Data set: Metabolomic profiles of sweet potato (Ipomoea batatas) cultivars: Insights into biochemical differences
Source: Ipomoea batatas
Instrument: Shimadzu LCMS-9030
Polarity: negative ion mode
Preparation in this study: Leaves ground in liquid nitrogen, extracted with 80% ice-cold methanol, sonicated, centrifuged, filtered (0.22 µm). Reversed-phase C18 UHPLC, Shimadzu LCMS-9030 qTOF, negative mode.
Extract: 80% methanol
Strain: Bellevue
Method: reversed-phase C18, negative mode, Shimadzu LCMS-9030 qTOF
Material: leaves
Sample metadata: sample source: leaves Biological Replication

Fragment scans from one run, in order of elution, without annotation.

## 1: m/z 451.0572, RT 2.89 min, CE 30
191.0556	100

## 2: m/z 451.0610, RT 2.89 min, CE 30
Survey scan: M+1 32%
191.0558	100

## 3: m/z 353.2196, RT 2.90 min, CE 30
127.0393	5
135.0447	6
173.0456	5
191.0560	100
191.1401	2
191.1488	2

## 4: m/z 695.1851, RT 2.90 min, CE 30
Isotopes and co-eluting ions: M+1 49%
179.0359	8
191.0561	100
341.0910	12
353.0894	28

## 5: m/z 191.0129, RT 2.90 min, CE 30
108.0215	100

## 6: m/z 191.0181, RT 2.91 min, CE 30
109.0299	100

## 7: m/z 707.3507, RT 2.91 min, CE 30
173.0454	9
179.0352	6
191.0560	100
353.0884	35

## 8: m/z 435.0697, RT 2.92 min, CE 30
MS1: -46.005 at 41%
191.0554	100
384.2217	4

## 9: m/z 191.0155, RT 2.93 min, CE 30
108.0218	100
109.0302	48
127.0383	91

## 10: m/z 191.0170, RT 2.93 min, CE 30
127.0379	100

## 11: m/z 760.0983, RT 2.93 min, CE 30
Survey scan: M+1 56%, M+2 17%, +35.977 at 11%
275.9677	23
407.0074	100
408.0162	54
553.0692	60
598.0592	74
760.0870	17
760.1025	29

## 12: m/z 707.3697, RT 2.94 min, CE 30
173.0450	11
179.0349	8
191.0560	100
191.1403	2
191.1495	2
353.0883	33

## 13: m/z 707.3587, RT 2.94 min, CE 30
173.0451	10
179.0347	6
191.0560	100
191.1392	2
353.0881	32

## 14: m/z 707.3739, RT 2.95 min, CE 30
173.0453	10
179.0348	7
191.0559	100
191.1395	2
191.1507	2
353.0880	34

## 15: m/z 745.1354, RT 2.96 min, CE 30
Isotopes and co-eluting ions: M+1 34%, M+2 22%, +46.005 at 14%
391.0045	7
391.0431	100
473.6910	9

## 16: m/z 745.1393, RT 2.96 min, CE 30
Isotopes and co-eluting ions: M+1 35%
183.1638	5
191.0579	8
216.9911	5
375.0688	13
391.0102	11
391.0434	100

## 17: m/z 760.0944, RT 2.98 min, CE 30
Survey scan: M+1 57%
275.9730	20
364.0257	19
407.0072	87
408.0157	51
553.0666	73
598.0648	100
760.0952	47

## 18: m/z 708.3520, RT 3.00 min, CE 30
173.0452	11
174.0492	3
179.0345	8
180.0379	4
191.0560	100
192.0594	30
353.0880	24
354.0921	24

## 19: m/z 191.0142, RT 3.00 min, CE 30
108.0217	56
109.0299	100
127.0400	51

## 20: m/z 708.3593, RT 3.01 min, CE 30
173.0456	12
174.0495	2
179.0347	8
180.0382	3
191.0560	100
191.1441	3
192.0596	27
353.0883	21
354.0916	21

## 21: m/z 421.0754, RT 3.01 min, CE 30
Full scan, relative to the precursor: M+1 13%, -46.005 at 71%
133.0301	6
134.0352	4
135.0448	27
161.0241	23
173.0453	9
179.0352	69
191.0566	32
201.0168	47
375.0708	100

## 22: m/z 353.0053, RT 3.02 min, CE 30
127.0397	4
135.0449	10
173.0455	6
179.0347	3
191.0560	100

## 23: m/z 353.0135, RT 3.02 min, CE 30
127.0397	3
135.0448	9
161.0243	2
173.0451	7
179.0348	4
191.0560	100

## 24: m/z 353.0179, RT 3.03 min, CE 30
127.0396	4
135.0447	9
161.0243	2
173.0452	6
179.0347	3
191.0560	100

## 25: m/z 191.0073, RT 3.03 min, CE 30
108.0198	63
109.0304	100
111.0449	55
127.0391	100

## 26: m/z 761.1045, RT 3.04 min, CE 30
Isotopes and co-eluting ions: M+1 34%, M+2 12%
407.0074	100
409.0228	11
599.0728	22
761.0939	25

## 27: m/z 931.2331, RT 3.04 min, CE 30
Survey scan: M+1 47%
287.0583	11
289.0722	19
407.0789	51
425.0895	84
577.1361	100

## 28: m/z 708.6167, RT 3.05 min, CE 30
173.0449	12
174.0492	5
179.0352	3
180.0385	4
191.0559	100
191.1496	3
192.0593	27
193.0610	10
353.0889	24
354.0923	21
355.0941	7

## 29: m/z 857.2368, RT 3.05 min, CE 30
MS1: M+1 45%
173.0459	6
179.0357	6
191.0557	44
251.0566	3
281.0652	5
341.0887	29
353.0878	57
353.2268	3
383.0991	100
485.1265	8
503.1395	7

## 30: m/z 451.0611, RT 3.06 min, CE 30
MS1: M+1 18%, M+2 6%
179.0358	4
191.0562	100
191.5041	3

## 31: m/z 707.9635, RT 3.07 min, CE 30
173.0454	11
174.0480	3
179.0344	7
180.0377	2
191.0560	100
191.1407	3
191.1496	2
192.0594	29
353.0881	25
354.0918	25

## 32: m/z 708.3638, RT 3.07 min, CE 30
173.0451	11
174.0479	4
179.0350	8
180.0378	3
191.0560	100
191.1392	3
192.0595	28
353.0882	22
354.0909	22

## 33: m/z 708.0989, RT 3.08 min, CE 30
173.0455	12
174.0488	3
179.0346	7
180.0386	3
191.0560	100
191.1373	3
191.1519	2
192.0592	26
353.0883	23
354.0915	24

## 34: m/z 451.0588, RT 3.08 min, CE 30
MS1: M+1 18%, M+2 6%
135.0457	5
173.0464	5
191.0557	100

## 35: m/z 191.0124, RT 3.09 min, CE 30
108.0206	100
109.0290	49
127.0402	67

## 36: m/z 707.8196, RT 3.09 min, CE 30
173.0454	10
174.0487	2
179.0349	8
180.0383	3
191.0560	100
191.1411	3
191.1492	2
192.0594	30
353.0883	28
354.0915	26

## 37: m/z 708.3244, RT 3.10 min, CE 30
173.0451	11
174.0482	3
179.0350	7
180.0383	3
191.0560	100
191.1369	3
191.1527	2
192.0595	29
353.0880	24
354.0916	23

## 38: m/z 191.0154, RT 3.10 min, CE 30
108.0221	100
109.0287	79

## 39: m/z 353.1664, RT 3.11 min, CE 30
127.0397	4
135.0448	9
161.0239	2
173.0454	6
179.0347	3
191.0559	100

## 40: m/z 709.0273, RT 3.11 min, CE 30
173.0448	9
174.0488	4
175.0501	3
179.0352	8
180.0379	3
191.0561	100
191.1385	3
192.0592	35
193.0606	29
353.0878	22
354.0915	19
355.0939	22

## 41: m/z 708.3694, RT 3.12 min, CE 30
173.0455	9
174.0491	4
179.0350	6
180.0382	2
191.0560	100
191.1504	3
192.0596	29
353.0882	21
354.0918	22

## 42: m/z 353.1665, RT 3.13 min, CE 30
127.0397	4
135.0447	10
161.0243	2
173.0455	6
179.0348	4
191.0560	100

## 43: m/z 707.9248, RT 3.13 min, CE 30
173.0451	11
174.0490	3
179.0344	7
180.0379	3
191.0560	100
191.1386	2
191.1519	2
192.0594	27
353.0885	25
354.0916	25

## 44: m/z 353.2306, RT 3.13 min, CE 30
127.0396	4
135.0447	11
173.0454	7
179.0349	4
191.0559	100

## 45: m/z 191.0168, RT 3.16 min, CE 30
108.0203	45
109.0290	100
111.0447	38
127.0400	62

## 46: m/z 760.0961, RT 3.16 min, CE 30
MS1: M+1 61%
285.1682	4
362.0100	20
407.0078	100
408.0162	38
424.0158	7
425.0221	24
552.0589	23
553.0643	33
598.0641	92
760.0974	94

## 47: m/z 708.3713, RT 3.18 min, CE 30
173.0453	12
174.0486	4
179.0348	9
180.0382	4
191.0560	100
191.1362	3
192.0594	30
353.0884	21
354.0912	23

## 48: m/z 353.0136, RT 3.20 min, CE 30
127.0396	4
135.0448	12
161.0239	2
173.0452	8
179.0350	4
191.0560	100

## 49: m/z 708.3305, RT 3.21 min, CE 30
173.0452	14
174.0482	4
179.0347	9
180.0384	4
191.0560	100
191.1391	2
191.1483	2
192.0595	28
353.0880	26
354.0916	26

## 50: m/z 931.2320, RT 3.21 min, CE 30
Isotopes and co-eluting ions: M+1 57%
273.0409	3
287.0559	9
289.0707	19
407.0780	26
425.0881	70
451.1036	15
577.1365	100

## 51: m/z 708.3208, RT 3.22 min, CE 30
173.0453	16
174.0483	5
179.0347	12
180.0383	4
191.0559	100
191.1399	3
192.0596	29
353.0882	26
354.0916	27
